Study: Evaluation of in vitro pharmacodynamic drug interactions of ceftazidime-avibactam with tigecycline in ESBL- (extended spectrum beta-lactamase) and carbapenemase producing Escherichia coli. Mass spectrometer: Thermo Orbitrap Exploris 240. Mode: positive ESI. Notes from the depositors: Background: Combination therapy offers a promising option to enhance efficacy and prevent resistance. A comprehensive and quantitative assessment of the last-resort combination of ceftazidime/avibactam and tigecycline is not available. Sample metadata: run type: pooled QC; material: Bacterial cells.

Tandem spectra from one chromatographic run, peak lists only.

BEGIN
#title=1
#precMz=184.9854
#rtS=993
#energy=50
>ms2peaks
72.0807 ... 999, 95.7697 ... 909, 96.2371 ... 885, 94.2318 ... 874, 44.7105 ... 789
END

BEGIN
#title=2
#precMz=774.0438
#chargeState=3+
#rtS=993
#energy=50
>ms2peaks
228.4276 ... 999, 228.3958 ... 261, 753.0483 ... 256, 752.7190 ... 151, 1046.5358 ... 132,
160.7148 ... 131, 2026.6058 ... 122, 1701.4803 ... 121, 396.7417 ... 118, 409.7989 ... 114
END

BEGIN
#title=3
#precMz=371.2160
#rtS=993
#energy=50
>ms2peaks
110.0710 ... 999, 84.0806 ... 755, 86.0966 ... 501, 305.8509 ... 439, 311.2776 ... 414
END

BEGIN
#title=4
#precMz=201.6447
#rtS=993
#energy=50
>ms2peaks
84.0808 ... 999, 70.0650 ... 659, 72.0809 ... 470, 100.0097 ... 317
END

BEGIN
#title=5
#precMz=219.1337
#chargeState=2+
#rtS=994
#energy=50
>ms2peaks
84.0806 ... 999, 228.4171 ... 333, 74.0600 ... 237, 136.0755 ... 125, 60.0443 ... 120,
159.0349 ... 93, 147.1127 ... 87, 130.0853 ... 82, 66.3242 ... 80, 88.1124 ... 78
END

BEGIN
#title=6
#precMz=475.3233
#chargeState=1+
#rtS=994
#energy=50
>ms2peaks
84.0806 ... 999, 129.1027 ... 225, 152.9542 ... 106, 208.8335 ... 100
END

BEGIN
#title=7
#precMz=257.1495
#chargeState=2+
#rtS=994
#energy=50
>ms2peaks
98.0965 ... 999, 228.4299 ... 511, 70.0650 ... 284, 98.0604 ... 263, 228.3985 ... 217,
84.0808 ... 179, 267.7767 ... 140, 57.2212 ... 135, 65.8715 ... 133, 247.0710 ... 121
END

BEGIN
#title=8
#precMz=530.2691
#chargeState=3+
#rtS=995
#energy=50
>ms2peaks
228.4245 ... 999, 228.3942 ... 118, 1466.9899 ... 94, 839.9974 ... 92, 210.9065 ... 81,
243.7595 ... 81
END

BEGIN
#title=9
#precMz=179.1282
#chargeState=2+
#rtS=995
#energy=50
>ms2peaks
84.0807 ... 999, 228.4114 ... 414, 72.0808 ... 167, 133.7850 ... 112, 124.9747 ... 106,
276.8207 ... 103, 86.1102 ... 90, 61.3495 ... 90
END

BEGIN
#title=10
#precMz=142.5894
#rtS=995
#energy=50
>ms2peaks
110.0712 ... 999, 84.0806 ... 226, 83.0600 ... 132, 94.6264 ... 131, 106.5306 ... 124,
44.8940 ... 115, 120.5457 ... 114, 82.7450 ... 109, 90.6531 ... 105, 50.3631 ... 101
END

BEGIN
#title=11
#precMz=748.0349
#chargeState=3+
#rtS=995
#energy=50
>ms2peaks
228.4134 ... 999, 228.4638 ... 221, 228.3429 ... 190, 2121.2798 ... 182, 196.1359 ... 166,
323.8088 ... 162, 325.7871 ... 156
END

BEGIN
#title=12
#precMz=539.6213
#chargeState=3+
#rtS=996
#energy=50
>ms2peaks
228.4293 ... 999, 228.3998 ... 736, 169.4511 ... 430, 576.6558 ... 394, 1392.4932 ... 385,
769.7929 ... 380, 227.8035 ... 372, 224.0218 ... 363, 353.1200 ... 361, 199.2207 ... 339
END

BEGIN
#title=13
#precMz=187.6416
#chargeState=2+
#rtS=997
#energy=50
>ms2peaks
84.0806 ... 999, 228.4047 ... 251, 72.0808 ... 238, 70.0651 ... 201, 147.1136 ... 120,
214.0492 ... 90, 113.2276 ... 80, 51.5736 ... 80, 327.3884 ... 77, 55.5032 ... 75
END

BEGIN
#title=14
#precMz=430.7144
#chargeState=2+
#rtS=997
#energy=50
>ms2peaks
228.4163 ... 999, 171.1933 ... 206, 97.1851 ... 205, 368.2461 ... 183, 101.2148 ... 162
END

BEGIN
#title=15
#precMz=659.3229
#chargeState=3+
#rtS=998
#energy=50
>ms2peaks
228.4168 ... 999, 911.4551 ... 611, 278.1146 ... 307, 351.2048 ... 295, 911.9499 ... 291,
277.5674 ... 276, 166.2306 ... 249
END

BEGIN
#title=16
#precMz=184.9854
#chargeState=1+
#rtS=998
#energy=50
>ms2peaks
112.3993 ... 999, 79.6772 ... 969
END

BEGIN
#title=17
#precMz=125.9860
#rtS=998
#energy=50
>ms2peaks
84.9596 ... 999, 91.0955 ... 741
END

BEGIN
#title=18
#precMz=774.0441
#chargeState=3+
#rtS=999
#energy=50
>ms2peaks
228.4111 ... 999, 781.1677 ... 450
END

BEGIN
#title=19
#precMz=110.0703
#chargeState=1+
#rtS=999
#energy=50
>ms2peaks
110.0710 ... 999, 93.0449 ... 393, 83.0606 ... 351
END

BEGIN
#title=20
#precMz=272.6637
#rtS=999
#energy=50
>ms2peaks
84.0808 ... 999, 70.0651 ... 904, 83.8972 ... 414, 263.0602 ... 373
END

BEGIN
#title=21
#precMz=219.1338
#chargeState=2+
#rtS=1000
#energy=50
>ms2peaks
74.0601 ... 999, 60.0445 ... 375, 72.0807 ... 371, 228.4021 ... 360, 86.0964 ... 352,
84.0809 ... 332, 228.4317 ... 328, 333.6842 ... 182, 89.4083 ... 175, 312.4341 ... 161
END

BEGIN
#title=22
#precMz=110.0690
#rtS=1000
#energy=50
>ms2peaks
110.0714 ... 999, 83.0606 ... 621, 93.0450 ... 418
END

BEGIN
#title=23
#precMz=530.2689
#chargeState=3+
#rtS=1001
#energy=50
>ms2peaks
228.4039 ... 999, 228.4361 ... 572, 741.1005 ... 91, 165.7185 ... 85, 1038.0330 ... 76,
554.4423 ... 76, 758.3522 ... 71, 178.5989 ... 63
END

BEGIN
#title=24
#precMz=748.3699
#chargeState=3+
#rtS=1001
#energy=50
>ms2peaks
228.4145 ... 999, 417.1538 ... 342, 1475.7036 ... 320, 217.4036 ... 290, 552.9156 ... 288,
736.2629 ... 282
END

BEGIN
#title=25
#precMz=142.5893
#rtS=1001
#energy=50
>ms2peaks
110.0715 ... 999, 84.0808 ... 343, 72.0809 ... 278, 70.0650 ... 232
END

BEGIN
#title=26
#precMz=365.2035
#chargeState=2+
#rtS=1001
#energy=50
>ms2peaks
228.4274 ... 999, 84.0808 ... 438, 189.4825 ... 186, 127.0865 ... 168, 575.3254 ... 159,
135.8446 ... 138
END

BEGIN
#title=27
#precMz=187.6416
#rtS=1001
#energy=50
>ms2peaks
84.0808 ... 999, 70.0654 ... 672, 72.0806 ... 357, 85.0290 ... 315
END

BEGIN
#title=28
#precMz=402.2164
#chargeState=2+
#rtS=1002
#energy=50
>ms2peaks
228.4063 ... 999, 228.4371 ... 361, 129.1021 ... 308, 120.5208 ... 240, 88.3614 ... 216,
146.7602 ... 212, 192.2820 ... 208, 203.3123 ... 185
END

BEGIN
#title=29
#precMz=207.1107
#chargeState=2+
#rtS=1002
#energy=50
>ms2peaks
228.4183 ... 999, 110.0712 ... 689, 84.0446 ... 431, 84.0810 ... 366, 324.1824 ... 127,
102.0552 ... 119, 345.3232 ... 117, 216.9281 ... 113, 52.1424 ... 106, 294.9775 ... 106
END

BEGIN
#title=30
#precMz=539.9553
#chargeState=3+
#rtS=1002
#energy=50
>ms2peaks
228.4250 ... 999, 401.7755 ... 342, 1573.2310 ... 321, 184.8499 ... 316, 373.6591 ... 309
END
